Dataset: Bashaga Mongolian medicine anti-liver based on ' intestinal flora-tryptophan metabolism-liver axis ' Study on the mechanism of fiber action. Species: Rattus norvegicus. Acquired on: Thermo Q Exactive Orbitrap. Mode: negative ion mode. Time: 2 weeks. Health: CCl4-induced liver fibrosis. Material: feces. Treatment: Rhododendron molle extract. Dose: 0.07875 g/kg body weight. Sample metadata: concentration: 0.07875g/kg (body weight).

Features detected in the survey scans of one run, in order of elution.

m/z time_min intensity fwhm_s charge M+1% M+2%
502.135 8.86 1.6e5 9 - - -
605.406 8.86 1.3e5 7 - - -
437.364 8.86 9.7e4 76 - - -
497.292 8.86 7.3e4 22 - - -
524.308 8.86 5.8e4 9 - - -
778.530 8.86 5.7e4 9 - - -
374.132 8.86 5.2e4 35 - - -
305.176 8.86 5.0e4 28 - - -
116.923 8.86 4.7e4 11 - - -
341.270 8.86 4.6e4 15 - - -
607.320 8.90 4.5e5 9 1 25 -
375.254 8.90 3.8e5 9 - - -
590.330 8.90 2.8e5 11 1 39 -
544.324 8.90 1.5e5 11 1 30 -
471.380 8.90 1.4e5 13 1 23 -
395.153 8.90 1.0e5 22 - - -
627.483 8.90 4.6e4 11 - - -
328.904 8.90 3.9e4 41 - - -
190.014 8.90 3.6e4 48 - - -
384.357 8.90 3.0e4 17 - - -
525.380 8.90 2.9e4 37 - - -
211.914 8.90 2.9e4 28 - - -
431.317 8.94 5.4e5 9 1 29 -
433.296 8.94 5.2e5 9 - - -
554.318 8.94 2.4e5 13 1 27 -
450.299 8.94 2.2e5 11 1 30 -
343.231 8.94 1.5e5 15 - - -
527.301 8.94 1.2e5 15 - - -
491.322 8.94 1.1e5 15 - - -
374.291 8.94 1.1e5 22 - - -
580.301 8.94 7.5e4 9 - - -
407.280 8.94 5.8e4 11 - - -
411.881 8.94 4.3e4 39 - - -
605.313 8.94 4.2e4 9 - - -
189.850 8.94 3.4e4 37 - - -
480.310 8.97 3.7e5 9 1 25 -
146.922 8.97 1.4e5 102 - - -
371.244 8.97 9.8e4 6 - - -
343.249 8.97 7.2e4 6 - - -
209.918 8.97 6.7e4 41 - - -
533.385 8.97 6.4e4 45 - - -
495.276 8.97 5.7e4 9 - - -
379.216 8.97 4.0e4 15 - - -
290.854 8.97 3.8e4 22 - - -
207.102 8.97 3.6e4 69 - - -
174.863 8.97 3.4e4 20 - - -
406.305 8.97 3.3e4 20 - - -
295.922 8.97 3.2e4 35 - - -
257.212 9.01 4.2e5 9 1 15 -
476.278 9.01 2.1e5 15 - - -
404.280 9.01 1.6e5 6 - - -
553.316 9.01 1.1e5 6 - - -
537.289 9.01 6.4e4 15 - - -
483.273 9.01 5.1e4 24 - - -
163.913 9.01 4.1e4 43 - - -
509.329 9.01 3.6e4 46 - - -
467.313 9.01 2.8e4 17 - - -
316.948 9.01 2.8e4 33 - - -
463.379 9.04 4.3e5 20 1 34 -
580.333 9.04 1.9e5 9 - - -
517.057 9.04 1.6e5 15 - - -
496.375 9.04 1.5e5 9 - - -
430.300 9.04 1.3e5 9 - - -
412.343 9.04 1.2e5 9 - - -
515.060 9.04 1.2e5 15 - - -
488.375 9.04 1.1e5 9 - - -
329.216 9.04 1.1e5 13 - - -
469.332 9.04 8.2e4 15 - - -
326.903 9.04 7.4e4 41 - - -
429.301 9.04 7.3e4 9 - - -
394.890 9.04 6.4e4 20 - - -
410.252 9.04 6.1e4 13 - - -
456.069 9.04 5.1e4 17 - - -
529.352 9.04 3.7e4 13 - - -
552.268 9.04 3.4e4 11 - - -
579.426 9.04 2.9e4 19 - - -
477.358 9.08 5.4e5 11 1 31 -
271.228 9.08 4.6e5 11 1 19 -
401.090 9.08 9.6e4 17 - - -
519.054 9.08 7.2e4 13 - - -
364.224 9.08 6.9e4 11 - - -
526.375 9.08 6.7e4 15 - - -
353.216 9.08 5.5e4 17 - - -
405.177 9.08 4.2e4 9 - - -
460.101 9.12 3.5e5 9 - - -
462.098 9.12 3.4e5 9 - - -
298.239 9.12 3.2e5 9 - - -
150.888 9.12 2.5e5 11 - - -
447.190 9.12 2.1e5 9 - - -
347.259 9.12 1.4e5 17 - - -
521.294 9.12 1.2e5 17 - - -
331.231 9.12 1.2e5 24 - - -
485.164 9.12 1.1e5 7 - - -
350.125 9.12 1.0e5 13 - - -
333.135 9.12 1.0e5 19 - - -
428.118 9.12 8.5e4 19 - - -
120.896 9.12 7.0e4 13 - - -
179.841 9.12 7.0e4 9 - - -
499.356 9.12 5.0e4 11 - - -
509.384 9.12 4.8e4 33 - - -
